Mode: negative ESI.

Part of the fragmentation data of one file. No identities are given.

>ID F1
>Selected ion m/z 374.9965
# Product m/z,rel. int.
42.9961,0.040
59.0109,1.000
74.9852,0.028
88.0393,0.056
91.0155,0.028
91.0235,0.028
114.9994,0.068
132.0272,0.508
133.0059,0.040
134.0289,0.068
138.9840,0.121
154.0092,0.040
159.0079,0.121
175.0319,0.040
198.9514,0.040
217.9903,0.155
235.9985,0.214
236.9802,0.040
$$$$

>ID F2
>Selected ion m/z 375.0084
# Product m/z,rel. int.
59.0111,1.000
60.9889,0.032
78.9521,0.049
87.0052,0.049
89.0336,0.081
91.0170,0.081
93.0142,0.032
102.9975,0.049
110.9821,0.218
132.0355,0.140
136.9917,0.032
148.9639,0.032
152.9944,0.100
177.0444,0.032
180.9921,0.170
198.9497,0.081
236.0204,0.032
$$$$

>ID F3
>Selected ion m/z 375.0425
# Product m/z,rel. int.
59.0099,0.673
61.9856,0.126
74.9877,0.126
91.0182,0.242
93.0141,0.050
149.0049,0.076
194.0447,0.050
208.9651,0.050
208.9814,0.102
223.0259,0.883
225.0040,1.000
226.9950,0.050
281.0172,0.157
282.9962,0.217
284.9681,0.076
297.0492,0.618
357.0054,0.102
359.0123,0.101
$$$$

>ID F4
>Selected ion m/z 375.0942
# Product m/z,rel. int.
59.0110,1.000
78.9545,0.251
91.0156,0.051
96.9560,0.102
96.9670,0.102
101.0220,0.051
114.9995,0.051
138.9774,0.102
153.0514,0.051
158.9991,0.051
159.0132,0.102
163.1066,0.102
189.0833,0.051
207.1034,0.102
225.1070,0.051
232.9115,0.051
260.9186,0.201
313.0962,0.153
$$$$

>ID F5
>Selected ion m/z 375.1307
# Product m/z,rel. int.
59.0100,1.000
91.0184,0.044
160.0343,0.062
204.0282,0.043
212.0801,0.037
255.0871,0.132
$$$$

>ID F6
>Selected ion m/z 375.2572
# Product m/z,rel. int.
59.0110,0.557
60.9889,0.022
61.9856,0.043
91.0197,0.022
96.9575,0.022
253.2236,0.022
255.2302,0.082
279.2374,0.085
283.2679,1.000
$$$$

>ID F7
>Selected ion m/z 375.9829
# Product m/z,rel. int.
59.0130,0.337
78.9569,0.556
96.9655,1.000
138.9772,0.225
153.9864,0.225
198.9154,0.112
198.9986,0.112
221.0518,0.112
255.9382,0.112
261.9049,0.225
$$$$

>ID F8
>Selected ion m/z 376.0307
# Product m/z,rel. int.
59.0099,0.360
60.0186,0.144
78.9558,0.568
85.0299,0.144
92.0222,0.144
96.9684,1.000
103.0016,0.144
111.0159,0.360
113.0205,0.424
134.0468,1.000
135.0297,0.144
154.9457,0.376
158.9195,0.800
159.0079,0.144
172.9536,0.216
272.9499,0.216
323.0295,0.216
339.8762,0.216
$$$$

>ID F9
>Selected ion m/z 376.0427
# Product m/z,rel. int.
59.0110,1.000
60.0143,0.194
61.9833,0.583
78.9508,0.194
80.9605,0.194
91.0182,0.389
93.0113,0.194
114.9994,0.194
116.0006,0.194
133.0092,0.389
138.9856,0.389
159.0026,0.389
203.0049,0.389
219.0459,0.389
247.0018,0.389
276.0553,1.000
332.0559,0.389
339.8683,0.806
$$$$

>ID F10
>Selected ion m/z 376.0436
# Product m/z,rel. int.
45.9913,0.081
59.0109,0.135
61.9832,1.000
108.0396,0.081
112.0084,0.081
126.9061,0.054
165.0528,0.160
181.0332,0.081
226.0066,0.054
226.9927,0.054
279.2322,0.192
280.2342,0.522
282.0291,0.054
283.2533,0.054
283.9904,0.081
284.2695,0.081
360.0042,0.135
360.0228,0.081
$$$$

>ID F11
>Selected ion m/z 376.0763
# Product m/z,rel. int.
41.9937,0.154
42.0001,0.154
59.0099,0.461
60.0132,0.154
61.9877,0.154
78.9570,0.872
96.9711,1.000
120.0287,0.461
134.0483,0.461
158.0134,0.308
163.0331,0.308
212.0325,0.308
261.9098,0.308
292.8947,0.308
308.0792,0.461
316.0547,0.308
339.8682,0.615
339.8915,0.308
$$$$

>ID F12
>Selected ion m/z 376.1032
# Product m/z,rel. int.
45.9903,0.028
59.0109,0.028
61.9854,1.000
147.0416,0.049
165.0545,0.143
224.0282,0.023
226.0086,0.043
298.0458,0.028
358.0155,0.028
360.0200,0.028
$$$$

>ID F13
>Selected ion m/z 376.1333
# Product m/z,rel. int.
41.9975,0.517
59.0089,0.174
105.0178,0.174
111.0131,0.174
113.0297,0.691
114.0133,0.174
155.0088,0.343
157.0224,1.000
174.0387,0.343
$$$$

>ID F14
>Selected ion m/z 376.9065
# Product m/z,rel. int.
59.0109,1.000
91.0221,0.025
188.9344,0.203
209.0884,0.050
294.9002,0.186
337.0774,0.025
340.8694,0.025
$$$$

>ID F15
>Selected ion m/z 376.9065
# Product m/z,rel. int.
56.9927,0.047
59.0111,1.000
188.9372,0.242
234.9184,0.047
262.9721,0.047
276.8773,0.047
294.9089,0.195
340.8763,0.047
$$$$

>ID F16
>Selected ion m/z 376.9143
# Product m/z,rel. int.
59.0110,0.557
78.9570,1.000
96.9629,0.047
102.9531,0.047
121.0269,0.047
140.9959,0.047
148.9637,0.564
158.9230,0.618
165.0385,0.094
166.9709,0.047
174.8685,0.047
206.9559,0.094
208.9305,0.651
226.9378,0.242
250.9422,0.557
278.9323,0.195
288.8915,0.242
340.8726,0.094
$$$$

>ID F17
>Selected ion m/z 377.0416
# Product m/z,rel. int.
59.0121,1.000
78.9546,0.388
158.9214,0.057
186.9557,0.057
251.0270,0.172
274.8773,0.057
340.8678,0.229
358.8848,0.057
377.0443,0.057
$$$$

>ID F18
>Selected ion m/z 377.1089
# Product m/z,rel. int.
59.0077,1.000
78.9570,0.439
96.9615,0.146
96.9670,0.146
99.0057,0.293
109.0629,0.146
116.9227,0.146
127.0358,0.293
139.0336,0.146
151.1049,0.146
156.9289,0.146
171.0583,0.146
177.0926,0.439
221.0793,0.293
274.8840,0.293
283.0763,0.720
327.0638,0.293
340.8648,0.439
$$$$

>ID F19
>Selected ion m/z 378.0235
# Product m/z,rel. int.
80.9632,0.601
92.9250,0.399
133.9886,1.000
$$$$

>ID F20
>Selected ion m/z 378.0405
# Product m/z,rel. int.
59.0121,1.000
190.0376,0.500
191.0369,0.500
212.0062,0.500
214.0314,0.500
316.0077,1.000
360.0392,0.500
$$$$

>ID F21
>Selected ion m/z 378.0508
# Product m/z,rel. int.
61.9856,1.000
$$$$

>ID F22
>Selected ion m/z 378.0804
# Product m/z,rel. int.
59.0110,0.087
89.0229,0.034
115.0176,0.087
150.0446,0.070
160.0323,0.034
176.0582,0.034
186.0419,0.034
187.0402,1.000
204.0279,0.051
266.0819,0.099
341.8660,0.034
$$$$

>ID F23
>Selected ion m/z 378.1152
# Product m/z,rel. int.
41.9947,0.266
70.0294,0.051
71.0214,0.020
86.0226,0.020
88.0369,0.030
113.0341,0.969
114.0163,0.082
157.0241,1.000
272.1211,0.030
$$$$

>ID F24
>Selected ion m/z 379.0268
# Product m/z,rel. int.
59.0109,1.000
72.0049,0.357
78.9545,0.357
89.0347,0.719
110.9803,0.181
132.0352,0.357
152.8240,0.181
180.9898,0.538
283.2674,0.357
$$$$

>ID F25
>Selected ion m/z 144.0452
# Product m/z,rel. int.
79.9549,0.337
115.0354,1.000
116.0443,0.337
117.0303,0.664
126.0335,0.664
$$$$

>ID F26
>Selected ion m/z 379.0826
# Product m/z,rel. int.
59.0110,1.000
71.0084,0.080
89.0189,0.080
102.9960,0.080
143.0274,0.080
283.2584,0.159
316.0053,0.080
$$$$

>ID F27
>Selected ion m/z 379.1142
# Product m/z,rel. int.
41.9956,0.048
59.0089,0.657
61.9856,0.078
77.0366,0.190
119.9720,0.032
121.0255,0.748
125.0325,0.109
151.0482,0.032
162.9438,0.032
165.0603,0.048
166.0586,0.032
213.0556,0.032
283.2585,1.000
$$$$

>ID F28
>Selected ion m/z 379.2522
# Product m/z,rel. int.
283.2632,1.000
$$$$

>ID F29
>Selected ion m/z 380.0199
# Product m/z,rel. int.
59.0088,1.000
61.9844,1.000
192.0503,1.000
212.0120,0.500
213.0245,1.000
214.0311,0.500
252.0056,1.000
255.2207,1.000
255.2342,1.000
284.2576,0.500
295.0115,0.500
295.0307,1.000
318.0157,0.500
$$$$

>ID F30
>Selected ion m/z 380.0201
# Product m/z,rel. int.
59.0111,0.667
92.9262,0.333
94.9195,1.000
94.9756,0.667
133.9852,0.333
135.0315,0.667
135.9640,0.333
135.9820,0.333
136.0278,0.333
171.0017,0.333
175.0210,0.333
225.0400,0.333
257.0108,0.333
284.2582,0.333
$$$$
